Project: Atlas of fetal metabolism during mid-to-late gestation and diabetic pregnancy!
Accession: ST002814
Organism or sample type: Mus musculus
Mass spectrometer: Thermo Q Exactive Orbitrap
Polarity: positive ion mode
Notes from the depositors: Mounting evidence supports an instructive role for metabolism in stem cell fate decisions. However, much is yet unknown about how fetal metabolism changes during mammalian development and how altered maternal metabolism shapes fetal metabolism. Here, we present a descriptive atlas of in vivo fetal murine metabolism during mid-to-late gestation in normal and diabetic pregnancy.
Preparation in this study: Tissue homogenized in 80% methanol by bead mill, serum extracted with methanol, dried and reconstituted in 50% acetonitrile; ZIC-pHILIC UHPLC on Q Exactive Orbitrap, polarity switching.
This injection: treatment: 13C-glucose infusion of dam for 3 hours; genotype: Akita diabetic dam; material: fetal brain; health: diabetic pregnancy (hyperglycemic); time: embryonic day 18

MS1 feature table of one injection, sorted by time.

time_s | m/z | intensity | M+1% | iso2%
329 | 422.104 | 6.7e4 | - | -
329 | 212.011 | 6.5e4 | - | -
329 | 130.075 | 4.7e4 | - | -
329 | 312.165 | 4.3e4 | - | -
329 | 529.218 | 3.4e4 | - | -
329 | 186.076 | 3.3e4 | - | -
329 | 112.064 | 2.2e4 | - | -
329 | 477.161 | 2.0e4 | - | -
329 | 165.031 | 1.8e4 | - | -
332 | 212.084 | 1.3e5 | - | -
332 | 266.124 | 1.2e5 | - | -
332 | 212.086 | 1.2e5 | - | -
332 | 292.150 | 8.9e4 | - | -
332 | 552.158 | 5.9e4 | - | -
332 | 408.108 | 4.1e4 | - | -
332 | 348.176 | 3.7e4 | - | -
332 | 196.097 | 3.4e4 | - | -
332 | 574.139 | 2.4e4 | - | -
332 | 500.081 | 2.3e4 | - | -
332 | 130.098 | 2.2e4 | - | -
332 | 225.116 | 1.8e4 | - | -
335 | 304.150 | 1.6e5 | 18 | -
335 | 131.083 | 1.5e5 | - | -
335 | 356.217 | 1.4e5 | 24 | -
335 | 351.175 | 1.2e5 | - | -
335 | 130.100 | 1.2e5 | - | -
335 | 130.066 | 9.5e4 | - | -
335 | 238.074 | 9.5e4 | - | -
335 | 334.175 | 8.1e4 | - | -
335 | 339.176 | 5.9e4 | - | -
335 | 245.076 | 5.4e4 | - | -
335 | 174.149 | 4.7e4 | - | -
335 | 434.104 | 4.1e4 | - | -
335 | 353.191 | 3.3e4 | - | -
335 | 404.984 | 3.1e4 | - | -
335 | 500.295 | 2.9e4 | - | -
335 | 164.074 | 2.7e4 | - | -
335 | 282.083 | 2.5e4 | - | -
335 | 112.076 | 2.5e4 | - | -
335 | 442.253 | 1.9e4 | - | -
338 | 118.102 | 2.2e5 | - | -
338 | 266.074 | 1.7e5 | - | -
338 | 259.165 | 1.3e5 | - | -
338 | 212.013 | 1.1e5 | - | -
338 | 300.191 | 1.0e5 | - | -
338 | 118.104 | 9.9e4 | - | -
338 | 244.110 | 7.5e4 | - | -
338 | 73.085 | 5.7e4 | - | -
338 | 269.135 | 5.6e4 | - | -
338 | 364.170 | 5.2e4 | - | -
338 | 395.141 | 5.0e4 | - | -
338 | 352.170 | 4.1e4 | - | -
338 | 282.048 | 3.3e4 | - | -
338 | 212.138 | 3.2e4 | - | -
338 | 235.092 | 3.2e4 | - | -
338 | 352.112 | 3.1e4 | - | -
338 | 284.089 | 3.0e4 | - | -
338 | 197.053 | 3.0e4 | - | -
338 | 200.121 | 3.0e4 | - | -
338 | 481.191 | 2.9e4 | - | -
338 | 357.201 | 2.6e4 | - | -
338 | 288.202 | 2.4e4 | - | -
338 | 323.163 | 2.1e4 | - | -
338 | 512.081 | 1.4e4 | - | -
338 | 512.296 | 1.4e4 | - | -
342 | 281.135 | 2.3e5 | 8 | -
342 | 118.082 | 2.1e5 | - | -
342 | 267.058 | 1.5e5 | - | -
342 | 368.217 | 1.1e5 | 21 | -
342 | 130.079 | 9.9e4 | - | -
342 | 194.102 | 8.8e4 | - | -
342 | 176.128 | 5.0e4 | - | -
342 | 319.113 | 4.2e4 | - | -
342 | 155.010 | 4.1e4 | - | -
342 | 212.115 | 3.3e4 | - | -
342 | 410.225 | 3.3e4 | - | -
342 | 177.087 | 2.9e4 | - | -
342 | 378.132 | 2.5e4 | - | -
345 | 130.081 | 1.9e5 | - | -
345 | 152.068 | 1.1e5 | - | -
345 | 130.159 | 3.0e4 | - | -
345 | 216.123 | 2.9e4 | - | -
345 | 172.037 | 2.1e4 | - | -
345 | 478.145 | 2.1e4 | - | -
348 | 316.115 | 1.9e5 | - | -
348 | 359.155 | 1.9e5 | - | -
348 | 160.097 | 1.3e5 | - | -
348 | 337.160 | 7.3e4 | - | -
348 | 786.161 | 5.6e4 | - | -
348 | 257.074 | 4.1e4 | - | -
348 | 320.159 | 3.3e4 | - | -
348 | 350.154 | 3.1e4 | - | -
348 | 174.050 | 2.5e4 | - | -
348 | 208.063 | 2.4e4 | - | -
351 | 149.023 | 1.3e5 | - | -
351 | 267.120 | 1.3e5 | - | -
351 | 171.089 | 6.2e4 | - | -
351 | 174.038 | 4.6e4 | - | -
354 | 354.201 | 1.7e5 | - | -
354 | 253.115 | 7.5e4 | - | -
354 | 267.129 | 2.3e4 | - | -
357 | 232.132 | 1.8e5 | - | -
357 | 71.069 | 1.3e5 | - | -
357 | 154.026 | 8.0e4 | - | -
357 | 72.072 | 6.3e4 | - | -
357 | 170.067 | 5.0e4 | - | -
357 | 90.092 | 3.8e4 | - | -
357 | 170.150 | 2.7e4 | - | -
360 | 160.034 | 6.1e4 | - | -
360 | 170.116 | 4.8e4 | - | -
360 | 152.070 | 3.7e4 | - | -
360 | 140.059 | 3.5e4 | - | -
360 | 192.074 | 2.6e4 | - | -
363 | 248.124 | 2.0e5 | - | -
363 | 284.098 | 1.8e5 | - | -
363 | 115.050 | 1.6e5 | - | -
363 | 147.044 | 1.6e5 | - | -
363 | 158.092 | 1.4e5 | - | -
363 | 219.133 | 1.2e5 | - | -
363 | 123.044 | 1.1e5 | - | -
363 | 306.080 | 9.1e4 | - | -
363 | 182.106 | 8.5e4 | - | -
363 | 498.279 | 6.0e4 | - | -
363 | 190.143 | 4.9e4 | - | -
363 | 224.058 | 4.8e4 | - | -
363 | 445.163 | 3.5e4 | - | -
363 | 172.096 | 2.4e4 | - | -
366 | 204.063 | 2.1e5 | - | -
366 | 297.144 | 2.0e5 | 19 | -
366 | 250.050 | 1.9e5 | - | -
366 | 182.054 | 1.2e5 | - | -
366 | 286.175 | 1.1e5 | - | -
366 | 309.147 | 1.0e5 | - | -
366 | 182.073 | 8.8e4 | - | -
366 | 182.146 | 8.1e4 | - | -
366 | 369.212 | 7.9e4 | - | -
366 | 372.082 | 7.4e4 | - | -
366 | 123.040 | 7.2e4 | - | -
366 | 244.129 | 5.4e4 | - | -
366 | 131.107 | 4.6e4 | - | -
366 | 276.065 | 4.2e4 | - | -
366 | 399.162 | 3.9e4 | - | -
370 | 350.101 | 1.7e5 | - | -
370 | 313.151 | 1.7e5 | - | -
370 | 226.045 | 1.3e5 | - | -
370 | 371.112 | 1.2e5 | - | -
370 | 254.123 | 1.1e5 | - | -
370 | 220.037 | 8.8e4 | - | -
370 | 157.097 | 8.2e4 | - | -
370 | 363.154 | 5.7e4 | - | -
370 | 112.087 | 5.5e4 | - | -
370 | 102.092 | 4.2e4 | - | -
370 | 163.053 | 4.1e4 | - | -
370 | 183.078 | 4.0e4 | - | -
370 | 107.070 | 3.4e4 | - | -
370 | 97.992 | 2.8e4 | - | -
373 | 160.126 | 2.0e5 | - | -
373 | 393.168 | 1.3e5 | - | -
373 | 116.097 | 9.7e4 | - | -
373 | 160.105 | 9.5e4 | - | -
373 | 182.109 | 8.7e4 | - | -
373 | 144.065 | 6.3e4 | - | -
373 | 330.168 | 5.8e4 | - | -
373 | 203.102 | 5.2e4 | - | -
373 | 146.137 | 5.2e4 | - | -
373 | 233.149 | 3.6e4 | - | -
376 | 161.130 | 1.6e5 | - | -
376 | 188.035 | 1.2e5 | - | -
376 | 146.165 | 7.0e4 | - | -
376 | 146.099 | 7.0e4 | - | -
376 | 180.069 | 6.9e4 | - | -
376 | 175.058 | 5.1e4 | - | -
376 | 235.080 | 5.1e4 | - | -
376 | 246.145 | 4.2e4 | - | -
376 | 472.239 | 3.9e4 | - | -
376 | 209.068 | 3.8e4 | - | -
376 | 280.263 | 3.8e4 | - | -
376 | 154.044 | 3.8e4 | - | -
376 | 111.056 | 3.5e4 | - | -
376 | 85.028 | 2.9e4 | - | -
379 | 160.078 | 2.0e5 | - | -
379 | 213.063 | 1.3e5 | - | -
379 | 160.148 | 9.9e4 | - | -
379 | 163.092 | 9.1e4 | - | -
379 | 247.128 | 7.3e4 | - | -
379 | 217.180 | 5.8e4 | - | -
379 | 432.236 | 3.6e4 | - | -
379 | 206.102 | 3.1e4 | - | -
379 | 166.107 | 3.0e4 | - | -
382 | 160.138 | 1.4e5 | - | -
382 | 150.076 | 7.7e4 | - | -
382 | 146.098 | 7.4e4 | - | -
382 | 144.102 | 6.6e4 | - | -
382 | 386.195 | 5.2e4 | - | -
382 | 276.144 | 3.5e4 | - | -
385 | 596.216 | 7.9e4 | - | -
385 | 176.105 | 6.9e4 | - | -
385 | 175.169 | 6.3e4 | - | -
385 | 398.130 | 5.6e4 | - | -
385 | 112.076 | 4.8e4 | - | -
